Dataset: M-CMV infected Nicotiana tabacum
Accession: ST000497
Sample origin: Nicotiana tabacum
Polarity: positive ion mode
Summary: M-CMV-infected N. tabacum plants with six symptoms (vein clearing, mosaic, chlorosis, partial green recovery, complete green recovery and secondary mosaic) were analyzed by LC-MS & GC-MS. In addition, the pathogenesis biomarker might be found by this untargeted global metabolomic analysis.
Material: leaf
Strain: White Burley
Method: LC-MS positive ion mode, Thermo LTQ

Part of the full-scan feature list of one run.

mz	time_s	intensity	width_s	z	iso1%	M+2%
432.6	304	1.0e4	3	-	-	-
480.4	304	1.8e4	2	1	52	-
773.4	304	1.3e4	5	-	-	-
669.7	304	1.0e4	3	-	-	-
631.5	305	5.9e4	2	1	39	17
626.3	305	5.7e4	1	-	-	-
312.3	305	4.7e4	2	-	-	-
344.4	305	4.3e4	3	-	-	-
390.6	305	2.2e4	3	-	-	-
840.7	305	2.1e4	3	-	-	-
598.4	305	1.9e4	3	-	-	-
834.3	305	1.5e4	5	-	-	-
552.4	305	1.3e4	5	-	-	-
491.5	305	1.1e4	3	-	-	-
653.4	305	1.0e4	3	-	-	-
659.5	305	5.4e4	2	-	-	-
583.5	305	2.6e4	5	1	49	-
503.4	305	2.2e4	7	-	-	-
250.1	305	1.6e4	2	-	-	-
879.9	305	1.3e4	7	-	-	-
864.9	305	1.3e4	12	-	-	-
469.4	306	2.7e4	4	-	-	-
655.6	306	2.3e4	2	-	-	-
566.7	306	1.8e4	3	-	-	-
609.7	306	1.7e4	6	-	-	-
945.6	306	1.6e4	3	-	-	-
539.5	306	1.6e4	6	-	-	-
470.4	306	1.5e4	2	-	-	-
711.8	306	1.2e4	5	-	-	-
388.4	306	1.1e4	9	-	-	-
605.7	306	1.1e4	18	-	-	-
425.5	306	1.1e4	6	-	-	-
908.6	306	1.1e4	3	-	-	-
468.6	306	1.1e4	3	-	-	-
486.6	306	1.0e4	2	-	-	-
359.4	306	5.6e4	2	-	-	-
381.4	306	4.2e4	2	-	-	-
844.8	306	1.6e4	4	-	-	-
705.7	306	1.2e4	5	-	-	-
527.7	306	1.2e4	9	-	-	-
665.5	306	1.1e4	7	-	-	-
504.3	307	5.7e4	3	1	37	-
715.6	307	4.2e4	2	1	55	24
402.6	307	4.1e4	2	1	43	-
710.1	307	2.0e4	3	1	68	-
713.5	307	1.6e4	8	1	71	-
649.5	307	1.3e4	4	-	-	-
797.8	307	1.2e4	7	-	-	-
430.6	307	1.0e4	8	-	-	-
530.0	307	1.0e4	2	-	-	-
254.2	307	2.8e4	2	-	-	-
650.5	307	2.8e4	3	-	-	-
881.9	307	1.9e4	12	-	-	-
315.3	307	1.9e4	3	-	-	-
614.9	307	1.7e4	3	-	-	-
685.4	307	1.6e4	6	-	-	-
259.2	307	1.5e4	1	-	-	-
862.5	307	1.4e4	2	-	-	-
719.6	307	1.4e4	7	-	-	-
724.8	307	1.4e4	6	-	-	-
573.3	307	1.3e4	4	-	-	-
859.6	307	1.2e4	6	-	-	-
718.1	307	1.2e4	5	-	-	-
684.2	307	1.2e4	4	-	-	-
783.3	307	1.1e4	7	1	79	-
606.4	307	1.0e4	2	-	-	-
659.5	307	6.1e4	2	1	30	-
436.4	307	3.5e4	2	-	-	-
940.3	307	3.2e4	2	-	-	-
441.5	307	3.1e4	2	-	-	-
945.7	307	3.0e4	2	-	-	-
316.4	307	2.2e4	5	-	-	-
851.5	307	1.9e4	3	-	-	-
723.7	307	1.4e4	7	-	-	-
718.6	307	1.4e4	11	-	-	-
549.3	307	1.3e4	6	-	-	-
845.9	308	5.9e4	2	-	-	-
294.2	308	5.8e4	2	-	-	-
852.1	308	5.6e4	2	1	25	16
317.4	308	3.4e4	3	-	-	-
506.4	308	2.3e4	3	-	-	-
453.4	308	2.3e4	3	1	32	-
593.5	308	2.0e4	4	-	-	-
588.2	308	1.9e4	2	-	-	-
474.2	308	1.7e4	2	1	50	-
745.3	308	1.6e4	3	-	-	-
880.8	308	1.3e4	6	-	-	-
886.8	308	1.3e4	6	-	-	-
855.1	308	1.2e4	7	-	-	-
461.4	308	1.1e4	2	-	-	-
794.2	308	5.6e4	2	1	60	-
751.8	308	5.4e4	2	1	45	-
415.3	308	5.0e4	3	1	37	-
489.5	308	3.8e4	2	-	-	-
502.3	308	3.6e4	2	-	-	-
757.3	308	3.5e4	2	-	-	-
758.3	308	3.2e4	2	1	60	-
253.2	308	3.0e4	2	-	-	-
760.2	308	2.9e4	2	-	-	-
231.2	308	2.5e4	2	-	-	-
753.3	308	2.4e4	3	-	-	-
484.3	308	2.4e4	3	-	-	-
372.4	308	2.3e4	2	-	-	-
551.6	308	2.3e4	3	1	42	-
651.6	308	2.2e4	4	-	-	-
105.1	308	2.2e4	18	-	-	-
446.3	308	2.2e4	5	-	-	-
351.5	308	1.9e4	4	-	-	-
756.6	308	1.8e4	3	-	-	-
447.4	308	1.7e4	3	-	-	-
222.4	308	1.5e4	3	-	-	-
815.9	308	1.4e4	4	-	-	-
842.8	308	1.3e4	6	-	-	-
765.5	308	1.3e4	5	-	-	-
576.5	308	1.2e4	5	-	-	-
907.4	308	1.1e4	6	-	-	-
720.7	308	1.0e4	4	-	-	-
217.1	309	4.8e4	2	-	-	-
335.4	309	2.9e4	3	-	-	-
673.5	309	2.7e4	3	-	-	-
239.3	309	2.7e4	3	-	-	-
293.3	309	1.9e4	3	-	-	-
668.0	309	1.4e4	4	-	-	-
877.7	309	1.3e4	4	-	-	-
421.4	309	1.1e4	6	-	-	-
839.9	309	1.1e4	3	-	-	-
761.6	309	1.1e4	6	-	-	-
617.5	310	6.0e4	2	-	-	-
612.3	310	5.5e4	2	1	34	-
257.3	310	4.8e4	2	-	-	-
553.5	310	2.9e4	3	1	35	-
443.2	310	2.7e4	3	-	-	-
194.5	310	1.6e4	6	-	-	-
839.5	310	1.2e4	6	-	-	-
435.4	310	1.2e4	3	-	-	-
702.5	310	3.2e4	2	1	73	-
696.4	310	2.7e4	5	1	40	-
966.9	310	2.0e4	6	-	-	-
256.4	310	1.8e4	5	-	-	-
780.9	310	1.4e4	4	-	-	-
444.3	310	1.3e4	3	-	-	-
389.4	310	1.2e4	3	-	-	-
246.3	310	1.2e4	9	-	-	-
908.9	310	1.2e4	7	-	-	-
386.4	310	1.1e4	13	-	-	-
701.7	310	4.2e4	4	-	-	-
275.3	310	3.6e4	3	-	-	-
567.5	310	3.2e4	3	-	-	-
297.3	310	2.3e4	4	-	-	-
404.3	310	1.5e4	3	-	-	-
905.2	310	1.4e4	3	-	-	-
739.1	310	1.3e4	3	-	-	-
712.6	310	1.2e4	4	-	-	-
722.9	310	1.2e4	6	-	-	-
903.8	310	1.2e4	4	-	-	-
595.6	310	1.1e4	13	-	-	-
929.7	310	1.1e4	4	-	-	-
430.3	310	1.1e4	3	-	-	-
773.8	311	3.2e4	19	-	-	-
367.4	311	2.9e4	3	-	-	-
635.6	311	2.3e4	4	-	-	-
468.6	311	4.1e4	3	1	44	-
288.3	311	3.4e4	4	-	-	-
387.4	311	3.0e4	2	1	31	-
728.6	311	2.4e4	4	-	-	-
694.3	311	2.1e4	3	1	64	-
243.4	311	1.5e4	3	-	-	-
294.3	312	5.2e4	2	-	-	-
721.6	312	2.3e4	3	-	-	-
393.5	312	2.1e4	4	-	-	-
732.6	312	2.1e4	3	-	-	-
464.3	312	1.9e4	5	-	-	-
730.9	312	1.6e4	2	-	-	-
865.2	312	1.5e4	4	-	-	-
284.4	312	1.0e4	9	-	-	-
489.5	312	5.6e4	2	1	37	-
368.5	312	3.5e4	2	-	-	-
310.3	312	3.3e4	2	-	-	-
321.3	312	3.2e4	3	-	-	-
326.2	312	3.1e4	2	-	-	-
249.3	312	2.8e4	3	-	-	-
880.9	312	1.9e4	3	-	-	-
774.8	312	1.8e4	11	-	-	-
529.5	312	1.8e4	6	-	-	-
179.4	312	1.8e4	8	-	-	-
768.4	313	4.4e4	13	-	-	-
127.1	313	2.3e4	5	-	-	-
263.4	313	2.1e4	3	-	-	-
578.8	313	2.0e4	1	-	-	-
265.4	313	1.8e4	2	-	-	-
141.1	313	1.8e4	4	-	-	-
260.3	313	1.6e4	5	-	-	-
262.2	313	1.5e4	7	-	-	-
336.4	313	1.1e4	16	-	-	-
174.2	313	1.1e4	5	-	-	-
700.8	313	4.0e4	7	-	-	-
731.7	313	3.8e4	3	-	-	-
534.7	313	2.7e4	3	1	50	-
401.6	313	2.7e4	4	-	-	-
229.2	313	1.9e4	5	-	-	-
